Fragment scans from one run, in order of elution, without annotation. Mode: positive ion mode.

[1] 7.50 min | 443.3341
Peak m/z = 93.0686 107.0880 121.0954 123.1143 135.1158 136.0921 137.1360 145.0981 169.0885 175.1116 177.0068 179.1717 183.0806 184.1231 199.0877 201.1660 217.1548 240.2431 243.1898 247.1732 323.2359 353.1045 401.4606 407.3294 423.3037 441.3174 441.3466 443.3330
RelativeIntensity = 3 3 3 3 3 3 3 3 3 3 3 3 3 4 3 3 4 3 5 4 3 3 3 4 3 8 3 100

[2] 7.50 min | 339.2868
Peak m/z = 83.0200 98.9864 109.0981 121.0670 125.0986 147.1142 164.1156 167.1423 173.0093 177.1682 178.0505 189.0463 205.0134 240.2246 249.2435 272.2126 282.2768 293.2111 295.2060 296.1460 301.0758 303.2979 321.3193 322.2894 323.2538 337.1176 337.1432 339.2878
RelativeIntensity = 8 7 7 9 9 7 8 7 8 7 10 9 8 8 7 7 13 7 7 7 7 7 10 7 7 8 9 100

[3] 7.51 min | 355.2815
Peak m/z = 76.0018 85.1020 87.0251 95.0896 97.1021 99.0615 109.1085 111.1174 125.0897 135.1192 141.1205 147.0997 165.1640 175.9636 240.0829 245.2298 247.2406 265.2513 281.2141 283.2681 293.0273 302.2947 314.2968 324.1981 331.3055 339.2892 353.2513 355.2809
RelativeIntensity = 4 5 5 7 4 5 5 4 4 5 4 4 5 5 5 4 7 10 5 5 5 4 6 4 9 10 9 100

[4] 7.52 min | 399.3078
Peak m/z = 95.0875 96.0885 101.1001 120.0890 153.0271 158.0802 171.1369 172.0953 175.0129 180.9697 244.1756 256.1040 296.1563 299.1850 310.3495 315.3074 335.2986 352.3950 363.2933 380.3914 382.4068 383.2335 383.3619 383.3969 397.2612 397.2963 397.3691 399.3071
RelativeIntensity = 5 4 4 4 4 4 4 5 4 5 4 4 5 5 4 4 5 4 4 4 5 6 4 4 4 5 7 100

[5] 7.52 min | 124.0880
Peak m/z = 82.0285 83.0599 93.9857 107.0562 124.0876
RelativeIntensity = 5 6 7 5 100

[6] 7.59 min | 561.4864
Peak m/z = 97.1045 98.9844 109.1043 116.0432 123.1231 125.0013 125.1371 133.0870 135.1060 149.1297 183.1479 233.0655 272.1208 283.2627 289.1640 319.1975 402.2059 468.2936 497.2220 497.2814 497.7874 499.2899 508.2804 543.3928 553.3502 559.3180 559.4124 559.8143
RelativeIntensity = 18 21 28 24 21 23 19 28 22 25 19 22 18 46 19 20 18 21 20 33 61 25 21 19 50 65 100 28

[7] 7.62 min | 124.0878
Peak m/z = 123.0437 123.0928 124.0375 124.0872
RelativeIntensity = 5 16 15 100

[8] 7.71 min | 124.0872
Peak m/z = 82.0663 124.0871
RelativeIntensity = 6 100

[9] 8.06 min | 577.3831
Peak m/z = 124.9964 147.1070 168.1075 262.2486 279.0592 289.1707 297.2350 323.2530 367.2866 373.2198 385.2923 386.2928 413.3782 447.2534 463.2411 465.2585 466.2599 467.2666 522.2955 562.5147 567.8670 575.4095 577.3829
RelativeIntensity = 2 2 2 9 7 2 2 3 3 2 51 11 2 3 3 41 12 3 3 4 3 12 100

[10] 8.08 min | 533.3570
Peak m/z = 102.0698 127.1526 147.0756 177.1073 184.9467 263.0575 278.2248 299.1264 302.1183 313.2842 322.6606 341.2662 341.3503 341.7104 342.2716 345.1440 411.3555 421.2312 422.2327 438.7893 458.3802 467.2809 468.2576 491.3051 499.4363 531.3845 531.4651 533.3575
RelativeIntensity = 6 4 4 4 4 4 4 4 5 4 5 35 4 4 13 4 4 65 28 4 4 4 4 4 4 26 4 100

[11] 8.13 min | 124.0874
Peak m/z = 116.9767 124.0873
RelativeIntensity = 6 100

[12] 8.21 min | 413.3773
Peak m/z = 109.0669 125.1347 151.1515 159.1166 160.9727 167.1422 169.0238 169.1065 172.1030 173.1327 187.1629 190.1741 199.1437 201.1631 205.1812 215.1584 228.1835 233.0927 254.0971 271.2097 275.2780 303.1704 335.2730 358.1866 395.3612 397.3125 397.3680 413.3811
RelativeIntensity = 65 58 64 67 69 71 50 54 52 62 51 81 53 76 62 62 61 64 53 62 70 65 60 62 72 56 76 100

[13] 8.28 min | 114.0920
Peak m/z = 97.0653 114.0917
RelativeIntensity = 10 100

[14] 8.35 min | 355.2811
Peak m/z = 89.0321 97.0496 99.0620 101.0441 101.0581 111.0608 112.1214 113.0783 114.0839 117.0712 121.0976 158.0852 167.1244 197.1206 231.1815 235.0059 236.0646 253.2550 313.2908 314.2175 331.0240 331.3015 332.3015 333.3140 337.3002 339.3443 353.1642 355.2816
RelativeIntensity = 5 7 11 6 6 5 9 7 5 6 5 6 5 6 8 5 5 6 8 5 6 11 8 7 6 5 6 100

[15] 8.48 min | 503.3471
Peak m/z = 117.0903 311.2558 391.2217 392.2271 503.3467
RelativeIntensity = 4 20 88 18 100

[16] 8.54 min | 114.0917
Peak m/z = 96.0846 97.0830 114.0923
RelativeIntensity = 5 8 100

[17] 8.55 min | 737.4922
Peak m/z = 85.0301 124.0890 133.0871 312.2895 331.1721 367.1127 397.3817 411.1373 483.3637 527.3878 528.4009 545.4011 546.4048 547.4063 569.3646 607.3577 608.3517 625.3671 626.3705 717.5173 728.0182 734.6432 734.9813 735.5074 735.5204 735.5456 735.6033 737.4922
RelativeIntensity = 3 3 3 3 4 4 4 14 11 3 4 40 21 6 4 5 5 20 7 4 3 4 3 4 6 4 3 100

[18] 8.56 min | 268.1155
Peak m/z = 85.1016 87.0456 88.0463 101.0609 146.0745 155.0133 168.0484 172.0947 173.0094 173.1062 186.1136 188.0555 193.1965 194.0787 194.0882 200.1299 208.1108 211.1041 225.1399 251.2028 268.1158
RelativeIntensity = 9 15 17 17 11 8 12 34 5 11 25 15 11 9 13 12 11 15 19 12 100

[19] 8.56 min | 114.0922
Peak m/z = 86.0598 114.0924
RelativeIntensity = 6 100

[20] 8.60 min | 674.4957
Peak m/z = 85.1034 110.0700 124.9998 169.0246 199.1298 227.2069 275.1068 279.2310 283.2584 291.1655 301.1087 309.2824 319.1186 363.1399 487.3578 545.3454 546.3459 547.3676 560.3251 615.4065 657.4666 658.4743 671.4261 671.4841 672.4305 672.5133 672.5776 672.9366
RelativeIntensity = 15 14 44 64 13 16 16 15 17 13 15 14 17 33 15 27 17 15 19 14 89 45 91 30 100 18 14 32

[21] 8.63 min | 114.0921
Peak m/z = 96.0819 114.0918
RelativeIntensity = 13 100

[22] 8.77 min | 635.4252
Peak m/z = 124.9986 227.2057 237.1165 241.2198 255.2292 256.2298 257.1326 263.1608 283.2596 283.2848 311.3099 323.0881 369.3737 425.3210 443.3344 444.3318 476.1624 523.2964 524.3046 525.9615 611.2410 615.5197 626.9310 632.9327 633.3774 633.4968 633.5684 635.4274
RelativeIntensity = 4 5 5 17 27 7 5 5 8 4 5 9 5 6 32 14 4 29 11 5 4 5 5 5 6 16 7 100

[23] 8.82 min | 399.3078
Peak m/z = 95.0507 109.1023 127.1460 149.1298 157.1468 162.1276 167.0833 169.0627 172.0889 173.1376 175.1498 177.1736 254.1925 289.2183 299.1611 303.3016 313.3373 315.1558 338.3348 339.3466 339.3857 352.6713 366.2019 381.3485 381.8417 389.7080 397.3799 399.3072
RelativeIntensity = 6 6 6 5 5 6 5 7 5 5 5 8 5 5 6 5 5 5 7 6 6 7 5 5 7 7 5 100

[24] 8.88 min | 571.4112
Peak m/z = 81.0322 115.1122 117.0912 169.0290 173.1540 174.1566 175.1378 185.1303 214.1552 231.1941 233.1749 243.1762 272.1968 272.7015 275.0896 283.2630 289.2373 347.2786 355.2801 369.2606 371.2354 387.2712 429.2837 457.2286 457.2882 534.4817 552.4958 569.3536
RelativeIntensity = 26 53 17 14 100 13 13 25 61 23 27 25 18 16 14 16 17 28 17 21 13 16 18 16 16 20 19 45

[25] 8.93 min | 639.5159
Peak m/z = 89.0603 125.0765 130.0520 133.0894 149.0934 199.1439 223.1547 227.2328 237.1289 257.2444 260.1734 301.0622 323.0824 343.2081 360.3289 413.2573 525.3040 537.3668 552.9161 596.4102 620.4424 622.5389 624.6090 636.5419 636.5572 637.1022 637.5364 639.5175
RelativeIntensity = 3 3 3 4 3 5 4 4 3 3 5 3 5 3 3 3 3 3 3 3 3 4 3 3 4 3 20 100

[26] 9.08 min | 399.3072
Peak m/z = 91.0543 107.0912 111.0839 119.0868 135.1186 149.1370 163.1569 167.0627 172.0962 175.1443 182.9085 186.1112 189.1639 203.1815 216.1833 221.2313 229.1954 243.2073 247.2451 255.1021 297.1185 328.2088 352.6825 355.1322 381.1426 397.1821 397.2975 399.3062
RelativeIntensity = 5 6 6 5 5 5 5 5 11 5 4 4 5 5 4 4 4 4 5 5 4 4 4 4 5 5 6 100

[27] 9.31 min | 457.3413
Peak m/z = 90.9804 120.9666 134.0520 140.1080 202.1117 216.9205 226.9481 233.0924 240.0829 240.1230 248.0679 252.1109 264.1389 267.2303 268.1703 331.1253 347.1943 364.3019 414.2356 417.1743 441.3125 454.2313 455.1856 455.2573 455.3118 455.3751 455.6688 457.3460
RelativeIntensity = 15 22 20 11 13 13 11 34 16 16 15 13 18 13 12 17 16 12 11 12 15 13 19 11 11 19 13 100

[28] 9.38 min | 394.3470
Peak m/z = 95.0836 98.9844 145.0215 158.9713 160.1214 172.1019 190.1058 195.0967 195.1294 226.9572 241.0945 250.1326 250.1609 254.1100 267.1654 281.2126 282.2286 299.0510 308.2361 309.2474 322.2512 323.2567 355.2447 376.2218 377.3274 392.2175 392.3797 394.3456
RelativeIntensity = 4 5 4 4 4 5 4 3 5 4 5 4 4 3 5 4 4 4 3 4 9 7 4 5 15 5 4 100

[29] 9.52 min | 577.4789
Peak m/z = 97.0986 140.0800 142.9354 164.9225 166.0956 195.1163 231.0821 233.9194 270.2583 273.1288 276.1698 283.2550 326.2995 354.1255 385.2893 464.2860 465.4737 479.8314 516.8423 520.4734 537.3901 550.7029 574.4061 574.4772 575.4136 575.4612 575.9453 577.4806
RelativeIntensity = 2 2 2 8 4 3 3 2 3 2 2 2 2 2 3 2 3 2 2 2 3 3 5 2 19 4 2 100

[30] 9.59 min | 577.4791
Peak m/z = 89.0584 142.9379 164.9229 195.1717 210.9263 225.1823 249.1526 265.1901 281.2408 284.2684 284.9537 302.2153 318.2727 320.1125 323.1502 326.3040 333.1871 357.2635 369.3434 385.1703 542.1146 544.4778 574.4183 574.5287 574.8802 575.4132 575.4686 577.4806
RelativeIntensity = 3 4 9 4 6 3 2 3 2 3 3 3 3 3 3 3 2 3 3 3 3 3 9 2 3 19 3 100

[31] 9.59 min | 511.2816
Peak m/z = 124.9386 135.1176 142.9392 144.9363 161.8063 172.1032 190.8713 252.1363 254.1030 265.1465 267.2044 268.1138 268.1639 279.1576 284.1053 337.8007 340.3853 423.8849 442.8802 445.3269 455.3338 489.7981 493.2139 508.4543 508.8596 509.2544 509.4191 511.2756
RelativeIntensity = 8 9 100 18 13 12 8 10 8 10 8 12 9 12 10 8 9 14 10 11 9 10 10 8 12 8 19 19

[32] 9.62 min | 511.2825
Peak m/z = 142.9389 144.9350 184.8982 236.1685 250.2552 261.1202 264.9247 268.1151 268.2681 269.0795 273.1844 279.1676 282.1234 282.2853 284.0852 301.1346 318.7978 340.1396 384.1566 387.1784 441.3712 470.3888 473.3080 478.7342 508.4403 509.3596 509.4160 511.2812
RelativeIntensity = 100 14 11 11 13 15 14 24 12 14 14 12 14 11 30 13 11 13 14 12 12 12 11 13 11 16 13 21

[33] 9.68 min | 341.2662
Peak m/z = 125.0839 142.1226 158.9598 177.1127 184.1232 186.1059 198.2024 215.1499 216.9177 226.1493 253.1982 257.2539 283.1579 294.8715 297.1940 301.0174 301.1381 301.2105 304.1782 311.2014 324.2233 339.3422 341.2656
RelativeIntensity = 11 8 15 7 8 9 6 8 4 8 7 10 14 7 6 8 7 5 3 7 8 6 100

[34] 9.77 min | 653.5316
Peak m/z = 96.0885 99.0794 147.1167 153.0517 177.1100 180.0936 184.0692 202.9011 226.9517 227.9646 253.2993 265.0282 270.2592 283.2481 307.2668 339.2162 487.2583 581.4637 583.3973 650.0077 650.3270 650.4465 650.9660 651.3976 651.4991 651.5511 651.9873 653.5328
RelativeIntensity = 3 4 3 4 4 5 3 3 4 4 4 3 4 3 4 3 3 4 3 3 4 3 4 3 22 33 7 100

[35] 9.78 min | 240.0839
Peak m/z = 87.0418 88.0425 90.9766 118.0693 131.0650 154.0939 158.0800 172.0971 173.1061 175.1102 180.0629 184.2041 186.2252 223.1011 237.2451 240.0851
RelativeIntensity = 13 12 13 15 15 12 34 100 12 14 15 26 25 14 9 81

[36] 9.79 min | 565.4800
Peak m/z = 81.0323 91.0544 111.1196 133.0939 214.1857 216.9265 254.0973 265.1060 277.1186 296.1564 310.2201 326.2992 327.2911 335.1950 337.1180 386.4629 404.1900 441.3002 548.5119 555.4011 562.7010 562.8708 563.3575 563.3826 563.4158 563.4672 563.9196 565.4806
RelativeIntensity = 2 2 2 2 2 2 2 3 2 2 2 2 2 2 2 2 2 2 2 2 2 2 2 2 2 5 2 100

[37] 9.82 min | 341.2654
Peak m/z = 84.0430 97.0752 130.0996 145.0982 163.0707 175.0998 191.1406 204.0639 204.1320 216.9207 231.0880 240.0831 258.1646 273.1779 281.1042 283.1345 291.1927 295.1413 296.2044 298.1339 301.1312 301.1967 323.1932 339.1138 339.1711 339.2493 339.3293 341.2671
RelativeIntensity = 14 20 16 14 11 13 12 14 3 12 12 13 13 5 11 6 11 11 13 4 9 11 11 7 13 8 14 100

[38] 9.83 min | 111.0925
Peak m/z = 84.9439 111.0923
RelativeIntensity = 10 100

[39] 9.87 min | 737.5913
Peak m/z = 111.0798 144.0751 219.7997 226.9638 253.2166 271.2462 288.1105 297.2828 311.2857 359.3033 364.2606 470.3379 510.2939 568.8345 622.4399 657.7251 679.5673 707.4974 730.0906 733.5433 734.4391 734.5442 734.5980 734.6295 735.5009 735.5735 735.9841 737.5887
RelativeIntensity = 2 3 4 3 6 3 3 4 3 3 3 4 3 2 3 3 2 3 3 3 3 3 8 4 7 7 4 100

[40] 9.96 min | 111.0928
Peak m/z = 78.9997 82.0664 83.9984 88.0061 89.0021 91.0126 92.0053 95.8976 97.0113 97.9999 98.9614 99.8963 100.0138 100.9585 101.0162 106.0118 108.0686 109.0207 111.0928
RelativeIntensity = 50 15 16 57 17 22 26 16 92 15 32 14 100 18 18 14 16 38 94

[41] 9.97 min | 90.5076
Peak m/z = 78.0018 78.9991 79.0190 79.9951 80.0332 83.9968 86.0283 87.9586 88.0055 88.0244 89.0018
RelativeIntensity = 13 24 76 22 12 17 11 12 66 100 24

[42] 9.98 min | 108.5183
Peak m/z = 80.9410 86.0062 86.0246 87.0016 89.0094 90.9974 92.8616 93.0571 98.0136 107.0170
RelativeIntensity = 11 23 17 31 55 21 7 15 100 7

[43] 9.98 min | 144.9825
Peak m/z = 84.9597 88.9495 97.9920 98.9606 99.9707 102.9696 103.9565 105.9707 112.0266 114.9535 116.9688 117.9793 118.9694 118.9841 119.9731 120.9838 121.9664 122.0181 122.9711 125.9883 126.9614 128.0194 128.9624 129.9718 131.9603 134.9742 135.9692 144.9813
RelativeIntensity = 77 9 13 16 14 21 36 9 15 15 21 49 13 32 22 18 81 13 13 58 15 11 24 15 78 12 23 100

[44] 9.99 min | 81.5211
Peak m/z = 75.0137 79.0185 79.5236
RelativeIntensity = 9 100 7

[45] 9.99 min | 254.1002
Peak m/z = 133.9760 139.9857 143.9604 147.9787 157.9976 172.1008 173.1086 179.1397 183.0859 185.8590 190.9892 194.0760 197.1093 200.8756 203.8848 211.1155 213.1046 214.9159 216.9058 217.1987 217.9377 222.1369 227.0918 229.9377 230.1729 232.9304 250.9443 254.1039
RelativeIntensity = 29 26 18 20 15 47 23 26 20 16 34 18 28 11 28 20 8 60 30 23 25 25 13 23 37 30 36 100

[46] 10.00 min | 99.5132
Peak m/z = 77.0016 77.9991 78.9996 79.0179 79.9982 83.9984 84.9914 86.9853 87.0052 88.0042 88.0224 89.0015 91.0062 96.0112 97.0097 97.9859 98.0082
RelativeIntensity = 12 11 21 40 26 11 12 23 85 82 17 59 16 21 100 11 23

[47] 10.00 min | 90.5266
Peak m/z = 77.0190 77.9991 79.0003 79.0192 82.9964 86.0246 87.0040 88.0043 88.0230 88.0573 89.0038 89.0169
RelativeIntensity = 11 20 19 100 13 14 65 50 80 13 19 11

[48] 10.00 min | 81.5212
Peak m/z = 75.0136 79.0186 79.0632
RelativeIntensity = 9 100 4

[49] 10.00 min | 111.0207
Peak m/z = 77.9989 78.9978 79.0170 81.9396 87.0042 88.0044 88.0232 90.0073 91.0079 96.0102 97.0103 97.0271 98.0060 98.9638 99.0130 100.0148 101.0123 106.0166 106.0361 107.0140 108.0159 109.0208 109.0409 111.0206
RelativeIntensity = 34 20 18 18 96 63 51 33 61 33 36 16 39 16 100 99 59 17 17 19 15 62 19 45

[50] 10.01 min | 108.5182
Peak m/z = 77.0016 78.0005 86.0071 87.0052 89.0123 89.8800 89.9855 90.9158 90.9480 91.0921 95.0137 95.9539 95.9967 97.0280 98.0143 99.8783 100.0274 100.8901 104.8908 105.0211
RelativeIntensity = 18 26 13 100 22 7 10 7 14 7 21 13 18 22 50 5 24 6 4 14

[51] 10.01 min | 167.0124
Peak m/z = 84.9598 94.9478 100.0572 102.9735 109.1021 123.9714 124.0874 124.9584 125.0851 125.9225 125.9598 125.9863 126.9729 127.9900 130.9510 130.9693 135.9667 138.0400 139.0064 140.9534 142.9649 143.9698 143.9965 144.0366 152.9630 153.9998 162.0061
RelativeIntensity = 82 6 7 8 8 5 11 9 9 4 7 100 9 7 8 8 5 4 10 9 7 8 43 8 6 8 8

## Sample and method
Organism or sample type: Homo sapiens
MS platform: maXis
Study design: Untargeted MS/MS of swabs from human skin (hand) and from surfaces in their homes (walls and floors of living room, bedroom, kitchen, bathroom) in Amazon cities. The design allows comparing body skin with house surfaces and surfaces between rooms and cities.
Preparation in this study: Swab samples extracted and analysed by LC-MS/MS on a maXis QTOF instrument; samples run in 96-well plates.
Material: skin of right hand
Title: Amazon skin and environmental samples
